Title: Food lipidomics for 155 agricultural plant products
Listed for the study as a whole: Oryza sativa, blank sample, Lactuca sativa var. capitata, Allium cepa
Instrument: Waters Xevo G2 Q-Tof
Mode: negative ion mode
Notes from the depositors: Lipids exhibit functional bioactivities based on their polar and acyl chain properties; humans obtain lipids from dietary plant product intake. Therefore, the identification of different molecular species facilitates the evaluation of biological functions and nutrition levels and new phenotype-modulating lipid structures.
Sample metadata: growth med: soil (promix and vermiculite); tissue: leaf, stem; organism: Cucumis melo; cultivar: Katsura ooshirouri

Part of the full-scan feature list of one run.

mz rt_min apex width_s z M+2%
303.9373 0.64 2.4e2 8 - -
146.9358 0.64 1.9e2 3 - -
431.1008 0.65 4.2e2 3 - -
206.9778 0.65 4.0e2 2 - -
178.9775 0.65 3.8e2 2 - -
297.8767 0.65 2.4e2 4 - -
320.7178 0.66 3.7e2 3 - -
199.8080 0.66 2.9e2 8 - -
757.1973 0.66 2.8e2 2 - -
168.9882 0.66 2.7e2 2 - -
146.9659 0.66 2.2e2 2 - -
160.8441 0.66 2.5e2 5 - -
180.8417 0.66 6.8e2 14 - -
305.9385 0.67 3.4e2 2 - -
137.0106 0.67 3.3e2 3 - -
144.9256 0.68 2.7e2 2 - -
141.8691 0.68 2.3e2 4 - -
224.8256 0.69 2.3e2 2 - -
195.8110 0.69 6.2e2 7 - -
324.7118 0.69 2.0e2 2 - -
136.0509 0.69 2.6e2 3 - -
255.8250 0.70 4.4e2 3 - -
431.0933 0.70 3.7e2 2 - -
297.8713 0.70 2.9e2 1 - -
109.0417 0.71 6.0e2 2 - -
134.0341 0.71 2.8e2 2 - -
187.8612 0.71 2.2e2 2 - -
197.8114 0.71 5.7e2 5 - -
162.8465 0.71 4.4e2 2 - -
756.1893 0.71 4.6e2 6 - -
320.7207 0.71 3.0e2 2 - -
121.0411 0.71 2.1e2 1 - -
162.8391 0.72 2.6e2 2 - -
293.1767 0.72 2.5e2 2 - -
182.9547 0.72 2.0e2 2 - -
503.1242 0.73 3.0e2 4 - -
257.8208 0.74 5.5e2 7 - -
221.8453 0.74 7.0e2 3 - -
179.8405 0.74 2.1e2 3 - -
199.8107 0.75 3.8e2 2 - -
299.8726 0.75 2.7e2 3 - -
320.7211 0.75 2.4e2 2 - -
309.2077 0.75 2.3e2 2 - -
197.8083 0.76 6.4e2 6 - -
261.8918 0.76 2.5e2 2 - -
255.8225 0.76 3.9e2 5 - -
178.9797 0.76 3.3e2 5 - -
341.0462 0.76 2.7e2 1 - -
148.0509 0.77 3.5e2 2 - -
263.8920 0.77 2.0e2 3 - -
297.8689 0.78 4.6e2 4 - -
341.9143 0.78 3.2e2 2 - -
257.8146 0.78 4.5e2 2 - -
503.1078 0.79 3.5e2 1 - -
322.7177 0.79 4.8e2 3 - -
210.9468 0.79 3.9e2 2 - -
158.9761 0.79 2.6e2 2 - -
263.8963 0.79 2.1e2 2 - -
206.9702 0.79 3.6e2 3 - -
125.8763 0.79 2.3e2 2 - -
322.7100 0.80 3.6e2 2 - -
324.7170 0.80 2.5e2 2 - -
189.8624 0.81 2.2e2 2 - -
134.0361 0.82 2.8e2 2 - -
125.8757 0.83 2.4e2 2 - -
261.8934 0.84 4.4e2 5 - -
162.8399 0.84 3.8e2 2 - -
197.8113 0.84 5.6e2 4 - -
187.8633 0.84 3.2e2 2 - -
303.9382 0.84 2.7e2 6 - -
160.8396 0.85 2.9e2 3 - -
107.0254 0.85 2.4e2 2 - -
341.0867 0.86 4.7e2 3 - -
106.0449 0.86 2.0e2 2 - -
210.9527 0.86 3.8e2 6 - -
161.8486 0.86 2.0e2 3 - -
341.0574 0.87 6.2e2 2 - -
503.1199 0.87 2.5e2 3 - -
257.8187 0.87 5.7e2 1 - -
125.8746 0.87 2.4e2 3 - -
257.8243 0.89 4.8e2 2 - -
158.9743 0.89 3.4e2 1 - -
160.8446 0.89 3.1e2 7 - -
144.8812 0.89 3.0e2 3 - -
199.8050 0.91 4.2e2 5 - -
137.0080 0.91 3.2e2 2 - -
107.0290 0.91 1.9e2 2 - -
255.8217 0.92 4.4e2 4 - -
324.7161 0.92 2.1e2 2 - -
206.9735 0.92 5.5e2 3 - -
123.0562 0.92 2.8e2 4 - -
162.8359 0.92 2.6e2 2 - -
132.8696 0.92 2.1e2 2 - -
109.0416 0.92 6.6e2 4 - -
322.7187 0.93 5.3e2 1 - -
146.9358 0.93 1.9e2 2 - -
263.8918 0.94 2.1e2 5 - -
303.9408 0.94 3.0e2 2 - -
121.0406 0.94 2.2e2 2 - -
341.0506 0.95 2.4e2 2 - -
320.7132 0.95 5.6e2 1 - -
255.8264 0.96 4.0e2 3 - -
130.0383 0.96 3.3e2 2 - -
210.9513 0.97 4.8e2 3 - -
137.0098 0.97 4.3e2 1 - -
297.8731 0.97 3.2e2 2 - -
136.0535 0.97 2.2e2 4 - -
756.1843 0.97 2.8e2 3 - -
106.0391 0.98 3.2e2 2 - -
158.9765 0.98 2.4e2 5 - -
259.8222 0.98 2.1e2 3 - -
322.7203 0.99 3.8e2 2 - -
107.0233 0.99 1.9e2 4 - -
255.8224 0.99 6.0e2 2 - -
756.1960 1.00 4.2e2 3 - -
299.8673 1.00 3.8e2 2 - -
263.8961 1.00 3.6e2 3 - -
341.9152 1.00 2.7e2 2 - -
261.8964 1.01 3.2e2 3 - -
142.8848 1.01 2.2e2 3 - -
305.9390 1.01 2.6e2 3 - -
195.8112 1.01 6.3e2 13 - -
187.8622 1.01 3.4e2 2 - -
265.1451 1.01 3.2e2 2 - -
223.8402 1.02 2.8e2 2 - -
180.8415 1.02 5.8e2 12 - -
259.8164 1.02 2.4e2 2 - -
160.8462 1.02 2.1e2 4 - -
199.8047 1.03 4.4e2 2 - -
162.8404 1.03 3.2e2 5 - -
144.8829 1.03 2.6e2 5 - -
169.8796 1.03 2.6e2 1 - -
297.8713 1.04 2.2e2 2 - -
261.8909 1.04 3.9e2 3 - -
322.7114 1.04 2.2e2 1 - -
756.1847 1.04 3.2e2 3 - -
101.9358 1.04 2.0e2 2 - -
100.9334 1.05 7.0e2 9 - -
189.8574 1.05 2.8e2 2 - -
339.9173 1.06 2.7e2 2 - -
503.1249 1.06 2.5e2 2 - -
842.4498 1.06 2.1e2 2 - -
121.0392 1.07 2.5e2 2 - -
259.8168 1.07 2.5e2 2 - -
137.0055 1.07 2.3e2 2 - -
255.8234 1.07 4.8e2 5 - -
431.0977 1.07 3.8e2 2 - -
162.8386 1.07 3.6e2 6 - -
322.7162 1.08 2.6e2 3 - -
320.7191 1.09 3.8e2 2 - -
132.8671 1.09 2.4e2 3 - -
100.9314 1.09 6.3e2 5 - -
199.8048 1.10 5.8e2 3 - -
210.9476 1.10 2.7e2 5 - -
257.8183 1.11 5.8e2 5 - -
206.9676 1.11 3.5e2 2 - -
144.9247 1.11 3.7e2 2 - -
755.1892 1.11 5.4e2 4 - -
320.7237 1.12 3.7e2 3 - -
341.9122 1.12 2.1e2 6 - -
197.8077 1.13 6.6e2 3 - -
187.8652 1.13 2.5e2 7 - -
137.0066 1.14 3.0e2 2 - -
144.8809 1.14 3.0e2 2 - -
206.9739 1.14 2.8e2 2 - -
299.8618 1.14 2.3e2 2 - -
341.0858 1.14 2.2e2 4 - -
320.7157 1.15 4.0e2 2 - -
261.8905 1.15 3.8e2 2 - -
148.0527 1.16 2.2e2 3 - -
187.8549 1.16 3.0e2 3 - -
144.9263 1.17 4.7e2 2 - -
339.9231 1.17 2.5e2 2 - -
160.8447 1.17 2.0e2 2 - -
324.7154 1.17 1.9e2 2 - -
199.8071 1.17 3.9e2 2 - -
322.7182 1.18 3.6e2 4 - -
756.1851 1.18 2.5e2 3 - -
179.8439 1.18 2.2e2 1 - -
318.7182 1.18 2.0e2 2 - -
199.8023 1.18 5.6e2 3 - -
210.9497 1.18 3.1e2 2 - -
297.8730 1.19 2.6e2 2 - -
162.8418 1.19 3.0e2 3 - -
121.0435 1.19 2.3e2 2 - -
195.8106 1.19 6.1e2 6 - -
162.8358 1.19 2.0e2 3 - -
176.8468 1.21 7.0e2 2 - -
261.8950 1.21 4.9e2 2 - -
299.8686 1.21 4.1e2 2 - -
158.9781 1.21 3.5e2 2 - -
107.0265 1.21 2.7e2 1 - -
162.8447 1.21 1.9e2 2 - -
160.8379 1.22 3.1e2 3 - -
119.0227 1.23 5.1e2 3 - -
322.7129 1.23 4.2e2 4 - -
199.8101 1.23 3.3e2 2 - -
187.8618 1.23 2.5e2 2 - -
303.9372 1.24 2.3e2 4 - -
158.9745 1.24 3.2e2 4 - -
